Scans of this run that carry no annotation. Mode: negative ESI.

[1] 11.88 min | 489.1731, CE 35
strong (>30%): 146.9070 341.2045
medium (5-30%): 237.0972 304.8551

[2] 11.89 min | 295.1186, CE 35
strong (>30%): 205.1477 211.0027 251.2079 277.0721
medium (5-30%): 146.9067 202.9408 249.2519

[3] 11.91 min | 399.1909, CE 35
strong (>30%): 128.9076 147.1347 194.9490 301.0648 314.9446 381.0193
medium (5-30%): 263.2711

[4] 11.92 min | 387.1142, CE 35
strong (>30%): 341.1253
medium (5-30%): 146.9726 239.0707 369.1746

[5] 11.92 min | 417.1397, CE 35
strong (>30%): 129.0527 146.9352 232.9395 268.8868 326.9523 343.2652 345.1138
medium (5-30%): 281.1152 333.2165 370.8723 386.6913

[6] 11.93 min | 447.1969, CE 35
strong (>30%): 207.1348 237.2613 261.0035 267.2465 306.9951 353.9769
medium (5-30%): 399.2117

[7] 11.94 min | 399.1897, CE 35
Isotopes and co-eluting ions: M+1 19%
strong (>30%): 147.1246 195.0438 381.1052
medium (5-30%): 129.0750 300.8942

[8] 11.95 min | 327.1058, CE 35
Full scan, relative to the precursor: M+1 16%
strong (>30%): 147.0023 237.0496
medium (5-30%): 178.7945 183.0352 218.8827 223.1705 261.0355 290.8558 309.0522
weak (<5%): 228.8626 251.1302

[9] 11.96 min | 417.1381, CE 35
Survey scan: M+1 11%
strong (>30%): 133.0644 269.1146 311.1082 329.2247
medium (5-30%): 128.9635 146.8546 179.1901 233.0843 281.0112 325.3716 398.7752

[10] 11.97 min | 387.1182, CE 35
strong (>30%): 146.9497 239.1255 341.1270
medium (5-30%): 128.9757 207.0354 369.0383
weak (<5%): 149.0103

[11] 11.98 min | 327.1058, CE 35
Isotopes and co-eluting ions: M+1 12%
strong (>30%): 147.0223 237.1636 261.1400 309.1898 310.0135
medium (5-30%): 119.0502 129.1543 174.8384 197.1035 207.2506 219.1365 221.2514 222.9461 242.9974 250.9869 266.8473 291.0863

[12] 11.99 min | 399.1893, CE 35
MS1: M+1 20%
strong (>30%): 147.0885
medium (5-30%): 140.9329 164.9468 203.2268 247.2230 249.0004 278.9870 364.0881 381.0763 381.9923
weak (<5%): 128.9593

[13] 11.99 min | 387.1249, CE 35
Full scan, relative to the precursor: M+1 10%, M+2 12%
strong (>30%): 147.0011 341.0929
medium (5-30%): 128.9939 207.0087 239.0676 369.1189

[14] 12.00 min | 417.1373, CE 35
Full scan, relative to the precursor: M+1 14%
strong (>30%): 268.9930
medium (5-30%): 290.2442 293.3052 319.1394 372.8340 399.2759

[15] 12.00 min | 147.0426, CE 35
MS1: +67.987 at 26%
strong (>30%): 128.9345
medium (5-30%): 102.9702

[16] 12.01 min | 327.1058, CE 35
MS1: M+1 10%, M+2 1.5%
strong (>30%): 237.1547 309.1643
medium (5-30%): 105.0106 113.1387 118.8734 129.0418 143.0027 146.9030 174.8309 183.0777 190.7973 223.1369 267.2996 291.1797 297.1945

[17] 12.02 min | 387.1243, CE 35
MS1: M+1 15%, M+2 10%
strong (>30%): 147.0226 341.1118
medium (5-30%): 128.9465 207.0564 239.1012 369.1835

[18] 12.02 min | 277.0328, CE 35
strong (>30%): 78.9135 179.1544 238.9467 259.1520
medium (5-30%): 114.8964 149.1776 195.0074 241.1815 258.0852
weak (<5%): 222.0416

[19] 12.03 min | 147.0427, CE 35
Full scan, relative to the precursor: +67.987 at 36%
strong (>30%): 128.9334
medium (5-30%): 103.0119

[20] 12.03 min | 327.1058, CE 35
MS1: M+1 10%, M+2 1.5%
strong (>30%): 147.0670 147.9903
medium (5-30%): 128.9956 129.9653 146.1896 204.8947 237.1845
weak (<5%): 310.9938

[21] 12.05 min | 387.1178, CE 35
strong (>30%): 146.9486 341.0499
medium (5-30%): 129.0290 207.0297 239.0649 351.1392 369.0790

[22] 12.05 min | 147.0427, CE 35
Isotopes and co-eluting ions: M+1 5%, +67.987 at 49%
strong (>30%): 128.9428
medium (5-30%): 103.0510

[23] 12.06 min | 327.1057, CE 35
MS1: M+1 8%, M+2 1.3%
strong (>30%): 146.9759
medium (5-30%): 129.0126

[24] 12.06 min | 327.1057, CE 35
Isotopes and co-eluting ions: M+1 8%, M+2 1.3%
strong (>30%): 118.8984 147.0467 182.9585 199.0780 267.9263

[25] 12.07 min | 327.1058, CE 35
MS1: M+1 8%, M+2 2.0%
strong (>30%): 146.9426
medium (5-30%): 128.9636

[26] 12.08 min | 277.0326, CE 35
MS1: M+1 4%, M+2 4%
strong (>30%): 96.8575
medium (5-30%): 78.8668 238.9766

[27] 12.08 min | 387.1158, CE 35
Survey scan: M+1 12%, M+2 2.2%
strong (>30%): 146.9458 341.0475
medium (5-30%): 128.8985 179.1127 207.1225 239.1461 281.0204 351.0409 369.1041

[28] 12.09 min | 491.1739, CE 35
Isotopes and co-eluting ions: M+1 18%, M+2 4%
strong (>30%): 147.0029 343.1919
medium (5-30%): 355.0977

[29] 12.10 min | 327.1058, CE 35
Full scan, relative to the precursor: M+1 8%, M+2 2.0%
strong (>30%): 310.1205
medium (5-30%): 145.8094 185.9198 199.1816 230.2729 238.0081 239.2253

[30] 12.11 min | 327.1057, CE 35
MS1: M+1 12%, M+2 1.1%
strong (>30%): 146.9538
weak (<5%): 129.0800 310.9077

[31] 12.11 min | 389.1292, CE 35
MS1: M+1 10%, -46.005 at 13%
strong (>30%): 207.0977 343.2075

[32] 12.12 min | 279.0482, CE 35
strong (>30%): 96.8350

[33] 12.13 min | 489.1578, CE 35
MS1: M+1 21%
strong (>30%): 146.9389
medium (5-30%): 343.1822 355.1373

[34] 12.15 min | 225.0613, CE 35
strong (>30%): 181.0294

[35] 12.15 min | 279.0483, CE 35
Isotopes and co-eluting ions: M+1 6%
strong (>30%): 96.9091

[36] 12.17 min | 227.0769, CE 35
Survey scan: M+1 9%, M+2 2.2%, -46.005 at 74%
strong (>30%): 181.0231

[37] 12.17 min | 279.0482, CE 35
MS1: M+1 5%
strong (>30%): 96.8188

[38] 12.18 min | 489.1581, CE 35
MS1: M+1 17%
strong (>30%): 146.9771
medium (5-30%): 341.1135

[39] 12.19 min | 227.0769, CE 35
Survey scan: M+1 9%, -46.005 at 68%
strong (>30%): 181.0014

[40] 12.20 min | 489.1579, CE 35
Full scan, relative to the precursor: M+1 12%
strong (>30%): 147.0623
medium (5-30%): 343.2028 355.1819

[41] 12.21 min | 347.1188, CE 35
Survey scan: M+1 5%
strong (>30%): 165.0630
medium (5-30%): 303.2857 329.1272
weak (<5%): 172.9509 301.1806 311.0743

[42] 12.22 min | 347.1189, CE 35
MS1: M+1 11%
strong (>30%): 164.9459

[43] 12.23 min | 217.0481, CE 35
strong (>30%): 181.0231

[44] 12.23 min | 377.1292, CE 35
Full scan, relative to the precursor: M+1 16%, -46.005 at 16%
strong (>30%): 178.9377 195.0737 280.9618
medium (5-30%): 161.0112 221.1173 341.1849
weak (<5%): 113.0236 153.1425

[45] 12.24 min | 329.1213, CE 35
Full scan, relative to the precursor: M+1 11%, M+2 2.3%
strong (>30%): 146.9999 147.9605
medium (5-30%): 128.9791 129.9814 286.1378

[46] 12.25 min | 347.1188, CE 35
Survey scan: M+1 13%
strong (>30%): 311.2995 328.9456
medium (5-30%): 164.0804 165.1344 179.0151 301.0128 302.9319

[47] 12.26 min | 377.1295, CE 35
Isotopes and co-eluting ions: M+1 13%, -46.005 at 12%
strong (>30%): 179.0986 195.0818
medium (5-30%): 161.0519 221.1886 280.9962 341.0375
weak (<5%): 142.9059

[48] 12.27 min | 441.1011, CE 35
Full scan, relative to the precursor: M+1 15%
strong (>30%): 343.2352
medium (5-30%): 259.0755 423.2384

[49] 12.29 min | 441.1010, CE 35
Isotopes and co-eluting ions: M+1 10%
strong (>30%): 343.2338
medium (5-30%): 259.0424
weak (<5%): 423.1778

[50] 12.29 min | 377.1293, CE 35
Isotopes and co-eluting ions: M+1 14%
strong (>30%): 178.9421 195.1063 341.1831
medium (5-30%): 160.9718 221.0849 262.7657 280.8939 323.1550 359.0893
weak (<5%): 166.9477

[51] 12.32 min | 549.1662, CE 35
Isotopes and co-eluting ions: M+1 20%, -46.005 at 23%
strong (>30%): 503.1774
medium (5-30%): 325.1385 367.1750 423.2255

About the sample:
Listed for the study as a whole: Petroselinum crispum, blank sample
Acquired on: LTQ-FT (Thermo Fisher Scientific)
Sample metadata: cultivar: Paramount; treatment: cultivation shelf grown, 15N labeled; tissue: shoot; organism: Petroselinum crispum
Dataset: LC-MS analysis of parsley
